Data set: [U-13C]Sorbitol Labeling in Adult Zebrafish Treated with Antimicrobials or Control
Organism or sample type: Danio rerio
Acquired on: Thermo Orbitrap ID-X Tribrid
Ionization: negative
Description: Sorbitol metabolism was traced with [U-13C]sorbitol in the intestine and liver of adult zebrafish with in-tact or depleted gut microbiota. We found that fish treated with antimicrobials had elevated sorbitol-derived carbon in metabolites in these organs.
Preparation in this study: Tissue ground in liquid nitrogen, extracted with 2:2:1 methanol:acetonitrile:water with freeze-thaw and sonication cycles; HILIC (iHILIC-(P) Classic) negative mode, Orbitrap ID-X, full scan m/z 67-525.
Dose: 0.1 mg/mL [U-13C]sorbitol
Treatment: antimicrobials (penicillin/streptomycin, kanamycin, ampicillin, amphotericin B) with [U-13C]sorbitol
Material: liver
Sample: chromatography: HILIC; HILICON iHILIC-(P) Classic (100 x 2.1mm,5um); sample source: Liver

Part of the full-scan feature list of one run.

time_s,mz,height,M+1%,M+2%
745,71.014,8.7e3,-,-
745,121.039,3.0e3,-,-
745,156.998,3.0e3,-,-
745,68.996,4.0e4,-,-
745,151.043,4.1e3,-,-
745,155.004,2.4e3,-,-
746,88.041,3.9e3,-,-
746,116.972,3.5e3,-,-
746,88.004,6.9e3,-,-
746,174.986,2.4e3,-,-
747,121.031,5.0e3,-,-
747,106.041,3.8e3,-,-
748,174.961,3.0e3,-,-
748,99.007,3.7e4,-,-
748,113.989,2.8e3,-,-
749,114.936,2.4e4,-,-
749,101.061,2.7e3,-,-
749,120.038,2.0e4,-,-
750,141.013,7.9e3,-,-
750,270.942,3.7e3,-,-
750,102.056,2.6e3,-,-
751,128.010,4.7e3,-,-
751,201.027,3.8e3,-,-
751,352.945,3.5e3,-,-
751,135.045,2.8e3,-,-
751,124.040,5.1e3,-,-
751,135.030,2.9e3,-,-
751,180.031,2.8e3,-,-
752,101.025,6.0e3,-,-
752,82.041,4.5e3,-,-
752,68.996,3.7e4,-,-
752,116.935,8.9e3,-,-
752,127.001,3.9e3,-,-
752,116.929,2.5e3,-,-
753,183.992,2.6e3,-,-
754,248.975,3.9e3,-,-
754,109.040,3.6e3,-,-
755,120.038,2.4e4,-,-
755,227.201,2.7e3,-,-
755,174.993,3.0e3,-,-
